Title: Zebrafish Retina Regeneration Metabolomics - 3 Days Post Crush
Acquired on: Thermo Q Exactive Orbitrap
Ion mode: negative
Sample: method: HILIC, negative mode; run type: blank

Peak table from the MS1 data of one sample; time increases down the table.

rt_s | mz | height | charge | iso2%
247 | 221.082 | 3.2e4 | - | -
248 | 315.834 | 6.5e4 | - | -
248 | 463.013 | 3.9e4 | - | -
249 | 177.903 | 8.6e4 | - | -
249 | 169.835 | 6.7e4 | - | -
249 | 137.990 | 4.3e4 | - | -
249 | 180.842 | 3.7e4 | - | -
249 | 168.030 | 3.6e4 | - | -
249 | 141.020 | 3.5e4 | - | -
249 | 125.899 | 3.4e4 | - | -
250 | 170.082 | 1.3e5 | - | -
250 | 215.877 | 9.1e4 | - | -
250 | 205.160 | 3.4e4 | - | -
250 | 167.892 | 3.2e4 | - | -
250 | 193.911 | 3.1e4 | - | -
250 | 127.049 | 3.1e4 | - | -
250 | 143.991 | 2.8e4 | - | -
251 | 162.933 | 1.0e5 | - | -
251 | 176.895 | 4.3e4 | - | -
251 | 221.182 | 3.7e4 | - | -
251 | 211.785 | 3.5e4 | - | -
251 | 161.943 | 3.1e4 | - | -
252 | 213.880 | 2.5e5 | - | -
252 | 196.910 | 1.5e5 | - | -
252 | 209.788 | 6.1e4 | - | -
252 | 212.928 | 5.5e4 | - | -
252 | 374.856 | 4.4e4 | - | -
252 | 142.040 | 4.0e4 | - | -
252 | 192.955 | 3.1e4 | - | -
252 | 136.040 | 2.6e4 | - | -
253 | 189.861 | 1.5e5 | - | -
253 | 350.851 | 1.2e5 | - | -
253 | 290.884 | 1.1e5 | - | -
253 | 209.823 | 5.3e4 | - | -
253 | 193.854 | 4.5e4 | - | -
253 | 214.879 | 4.1e4 | - | -
254 | 189.882 | 1.0e5 | - | -
254 | 191.858 | 8.5e4 | - | -
254 | 216.880 | 4.3e4 | - | -
254 | 250.982 | 3.5e4 | - | -
254 | 88.039 | 2.9e4 | - | -
255 | 186.887 | 6.2e4 | - | -
255 | 269.249 | 3.4e4 | - | -
256 | 196.902 | 2.4e5 | - | -
256 | 132.923 | 1.8e5 | - | -
256 | 172.830 | 1.3e5 | - | -
256 | 156.925 | 4.1e4 | - | -
256 | 267.850 | 3.5e4 | - | -
256 | 186.158 | 3.5e4 | - | -
256 | 180.037 | 3.0e4 | - | -
257 | 207.790 | 6.4e4 | - | -
257 | 352.848 | 4.9e4 | - | -
257 | 247.797 | 4.6e4 | - | -
257 | 292.802 | 3.4e4 | - | -
257 | 144.020 | 3.2e4 | - | -
257 | 162.913 | 3.0e4 | - | -
258 | 342.799 | 8.3e4 | - | -
258 | 320.063 | 4.0e4 | - | -
258 | 127.873 | 3.2e4 | - | -
258 | 312.909 | 2.8e4 | - | -
259 | 170.833 | 2.3e5 | - | -
259 | 136.892 | 1.2e5 | - | -
259 | 169.831 | 1.1e5 | - | -
259 | 245.800 | 6.4e4 | - | -
259 | 174.829 | 5.4e4 | - | -
259 | 128.871 | 3.8e4 | - | -
259 | 140.025 | 3.8e4 | - | -
259 | 158.910 | 3.7e4 | - | -
260 | 168.043 | 1.0e5 | - | -
260 | 265.853 | 7.7e4 | - | -
260 | 117.932 | 6.6e4 | - | -
260 | 410.818 | 5.5e4 | - | -
260 | 197.903 | 4.0e4 | - | -
260 | 194.111 | 3.8e4 | - | -
260 | 147.029 | 3.8e4 | - | -
260 | 191.092 | 3.7e4 | - | -
260 | 188.884 | 3.6e4 | - | -
261 | 187.884 | 1.4e5 | - | -
261 | 175.001 | 1.2e5 | - | -
261 | 186.846 | 2.9e4 | - | -
261 | 234.907 | 2.8e4 | - | -
262 | 370.924 | 7.1e4 | - | -
262 | 379.253 | 3.1e4 | - | -
263 | 310.957 | 4.8e4 | - | -
263 | 512.840 | 4.7e4 | - | -
263 | 249.150 | 4.5e4 | - | -
263 | 214.880 | 4.5e4 | - | -
263 | 178.972 | 3.8e4 | - | -
263 | 435.862 | 3.7e4 | - | -
263 | 201.113 | 3.6e4 | - | -
263 | 143.964 | 2.9e4 | - | -
264 | 170.887 | 9.0e4 | - | -
264 | 572.807 | 3.2e4 | - | -
264 | 135.019 | 2.8e4 | - | -
264 | 165.019 | 2.8e4 | - | -
265 | 168.890 | 1.7e5 | - | -
265 | 374.895 | 1.2e5 | - | -
265 | 174.947 | 1.0e5 | - | -
265 | 212.929 | 8.0e4 | - | -
265 | 144.866 | 6.4e4 | - | -
265 | 368.861 | 5.4e4 | - | -
265 | 172.832 | 4.6e4 | - | -
265 | 146.863 | 4.5e4 | - | -
265 | 212.880 | 3.9e4 | - | -
265 | 162.893 | 2.9e4 | - | -
265 | 125.899 | 2.6e4 | - | -
267 | 314.929 | 1.9e5 | - | -
267 | 192.856 | 1.8e5 | - | -
267 | 312.900 | 1.7e5 | 1 | -
267 | 434.862 | 1.5e5 | - | -
267 | 168.836 | 1.5e5 | - | -
267 | 334.939 | 1.2e5 | - | -
267 | 392.907 | 1.1e5 | - | -
267 | 336.899 | 9.7e4 | - | -
267 | 398.900 | 6.2e4 | - | -
267 | 257.961 | 4.5e4 | - | -
268 | 256.962 | 2.0e5 | - | -
268 | 234.922 | 1.7e5 | - | -
268 | 96.969 | 1.5e5 | - | -
268 | 293.892 | 1.1e5 | - | -
268 | 294.889 | 7.1e4 | - | -
268 | 293.946 | 4.9e4 | - | -
268 | 316.983 | 4.4e4 | - | -
268 | 175.934 | 3.0e4 | - | -
269 | 247.171 | 3.2e4 | - | -
269 | 375.895 | 2.6e4 | - | -
270 | 211.931 | 1.2e5 | - | -
270 | 315.928 | 3.2e4 | - | -
271 | 174.954 | 2.0e5 | - | -
271 | 156.912 | 1.6e5 | - | -
271 | 286.001 | 1.5e5 | - | -
271 | 165.022 | 1.3e5 | - | -
271 | 212.929 | 1.1e5 | - | -
271 | 294.988 | 7.9e4 | - | -
271 | 120.016 | 7.0e4 | - | -
271 | 162.077 | 6.4e4 | - | -
271 | 230.917 | 4.8e4 | - | -
271 | 179.997 | 4.3e4 | - | -
271 | 139.051 | 4.0e4 | - | -
271 | 151.051 | 3.8e4 | - | -
271 | 191.092 | 3.8e4 | - | -
271 | 323.962 | 3.8e4 | - | -
271 | 146.045 | 3.5e4 | - | -
271 | 231.088 | 3.5e4 | - | -
271 | 424.857 | 3.5e4 | - | -
271 | 344.871 | 3.4e4 | - | -
271 | 113.035 | 3.0e4 | - | -
271 | 146.035 | 3.0e4 | - | -
271 | 69.008 | 2.8e4 | - | -
272 | 218.963 | 1.3e5 | - | -
272 | 157.005 | 1.2e5 | - | -
272 | 68.013 | 9.7e4 | - | -
272 | 87.019 | 7.9e4 | - | -
272 | 197.049 | 7.2e4 | - | -
272 | 180.037 | 6.6e4 | - | -
272 | 158.910 | 6.0e4 | - | -
272 | 192.955 | 4.3e4 | - | -
272 | 117.000 | 4.1e4 | - | -
272 | 182.955 | 4.1e4 | - | -
272 | 92.024 | 3.6e4 | - | -
272 | 367.887 | 3.3e4 | - | -
272 | 138.030 | 3.3e4 | - | -
272 | 335.903 | 3.3e4 | - | -
272 | 203.056 | 2.9e4 | - | -
273 | 446.850 | 1.4e5 | - | -
273 | 289.909 | 8.3e4 | - | -
273 | 289.999 | 6.2e4 | - | -
273 | 429.839 | 5.3e4 | - | -
273 | 148.051 | 5.0e4 | - | -
273 | 222.044 | 4.9e4 | - | -
273 | 125.035 | 4.7e4 | - | -
273 | 270.899 | 3.9e4 | - | -
273 | 262.990 | 3.6e4 | - | -
273 | 135.019 | 3.1e4 | - | -
273 | 196.895 | 3.0e4 | - | -
273 | 88.039 | 2.8e4 | - | -
273 | 162.067 | 2.7e4 | - | -
273 | 164.046 | 2.6e4 | - | -
273 | 337.949 | 2.5e4 | - | -
274 | 107.024 | 2.2e5 | - | -
274 | 237.953 | 1.4e5 | - | -
274 | 346.880 | 1.2e5 | - | -
274 | 196.025 | 1.1e5 | - | -
274 | 442.868 | 7.4e4 | - | -
274 | 137.046 | 5.3e4 | - | -
274 | 506.816 | 4.5e4 | - | -
274 | 240.946 | 3.9e4 | - | -
274 | 330.957 | 3.4e4 | - | -
274 | 205.160 | 3.0e4 | - | -
274 | 153.030 | 2.2e4 | - | -
275 | 121.040 | 2.4e5 | - | -
275 | 196.994 | 2.0e5 | - | -
275 | 268.902 | 1.0e5 | - | -
275 | 252.979 | 8.2e4 | - | -
275 | 328.960 | 8.0e4 | - | -
275 | 134.035 | 7.1e4 | - | -
275 | 332.942 | 5.8e4 | - | -
275 | 372.867 | 4.9e4 | - | -
275 | 463.013 | 2.4e4 | - | -
276 | 287.912 | 2.2e5 | - | -
